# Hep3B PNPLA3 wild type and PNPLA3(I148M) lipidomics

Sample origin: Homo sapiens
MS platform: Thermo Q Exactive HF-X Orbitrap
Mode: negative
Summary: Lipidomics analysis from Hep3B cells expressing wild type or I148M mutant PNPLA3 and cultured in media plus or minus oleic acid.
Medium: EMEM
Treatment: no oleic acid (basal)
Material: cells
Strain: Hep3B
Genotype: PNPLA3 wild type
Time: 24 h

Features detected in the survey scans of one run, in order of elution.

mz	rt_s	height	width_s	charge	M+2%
597.3968	362	6.6e4	17	1	-
210.9687	362	5.1e4	93	-	-
508.3406	363	2.6e5	8	1	6
811.5819	371	8.3e4	30	1	-
859.5874	372	1.6e5	16	1	23
715.6131	372	6.8e4	18	-	-
760.5855	373	4.9e4	25	-	-
446.3764	374	1.4e5	10	1	-
742.6320	375	1.4e5	33	1	-
839.6187	375	5.4e4	12	1	-
467.2141	376	6.0e4	9	1	-
581.2070	376	5.4e4	6	1	-
407.2474	383	4.3e4	8	1	-
431.3164	404	4.2e4	5	-	-
327.2903	409	6.1e4	6	-	-
494.3622	410	1.2e5	13	1	-
582.4140	413	8.4e4	16	-	-
839.4870	418	2.7e5	6	1	16
214.3887	421	5.0e4	8	-	-
250.9644	423	4.6e4	15	-	-
815.4874	425	2.3e5	6	1	14
764.6070	425	9.8e4	75	1	-
452.9227	425	6.0e4	19	-	-
582.8806	425	4.8e4	26	-	-
829.5923	425	4.4e4	6	-	-
742.6319	426	2.0e5	16	-	-
839.6186	426	1.4e5	9	1	-
520.9099	426	1.4e5	38	-	-
841.6283	426	1.3e5	10	1	13
316.9477	426	1.1e5	17	-	-
368.9614	426	1.0e5	11	-	-
283.2643	426	1.0e5	8	1	-
737.5802	426	9.9e4	79	1	-
816.6065	426	8.1e4	8	-	-
309.2798	426	7.1e4	8	1	-
383.1894	426	6.5e4	11	1	-
300.9752	426	4.8e4	10	-	-
773.6418	426	4.5e4	35	-	-
441.3375	426	4.5e4	4	-	-
789.5290	426	4.2e4	9	1	-
481.3322	426	4.0e4	9	-	-
473.2825	426	3.9e4	8	-	-
760.5853	427	6.5e4	74	-	-
409.3110	427	6.4e4	34	1	-
789.4721	433	7.1e4	6	1	-
593.4059	434	9.9e4	8	1	-
661.4392	439	1.0e5	7	1	-
691.5039	441	8.6e4	9	1	-
871.1840	443	9.1e4	5	-	-
872.1837	444	8.6e4	4	1	-
803.1962	444	5.6e4	5	-	-
430.0688	445	5.3e4	20	-	-
763.6039	446	3.7e5	79	-	-
271.0159	446	3.6e5	46	-	-
232.9863	446	2.3e5	40	-	-
841.6279	446	1.9e5	8	1	-
1069.4649	446	9.9e4	6	1	-
473.2821	446	8.0e4	5	-	-
995.4601	446	7.1e4	7	1	-
250.9644	446	7.0e4	11	-	-
1063.4467	446	6.8e4	7	-	-
304.9138	446	5.6e4	9	-	-
830.5928	446	5.2e4	15	-	-
865.0457	446	4.5e4	5	-	-
229.1442	446	4.3e4	9	-	-
865.9799	446	4.1e4	5	-	-
840.5401	446	4.0e4	29	-	-
860.5908	447	3.5e5	16	1	-
725.6416	447	3.3e5	65	1	17
811.5820	447	2.9e5	9	1	-
1001.4763	447	2.1e5	7	1	-
839.6183	447	1.9e5	9	1	-
244.9851	447	1.3e5	247	-	-
743.6357	447	1.3e5	10	-	-
407.1685	447	1.1e5	5	-	-
715.6128	447	9.8e4	15	1	-
1131.4351	447	8.0e4	7	1	-
1137.4513	447	7.6e4	6	-	-
743.5948	447	7.1e4	74	1	-
243.1599	447	5.7e4	6	-	-
1732.0099	447	5.2e4	5	-	-
216.3751	447	5.2e4	5	-	-
1199.4213	447	5.2e4	5	-	-
302.8321	447	5.0e4	7	-	-
216.3804	447	4.9e4	5	-	-
872.9733	447	4.9e4	5	-	-
773.6419	447	4.7e4	12	-	-
385.9385	447	4.4e4	16	-	-
858.1290	447	4.4e4	5	-	-
821.6600	447	4.2e4	8	-	-
735.5818	448	2.2e5	79	1	-
329.0325	448	2.0e5	99	-	-
214.3871	448	1.2e5	12	-	-
791.6120	448	6.4e4	7	-	-
286.0267	448	5.2e4	10	-	-
211.0972	448	4.2e4	15	-	-
691.4555	448	7.9e4	9	-	-
816.5394	448	5.5e4	14	-	-
221.8784	448	5.0e4	83	-	-
242.9945	448	4.8e4	10	-	-
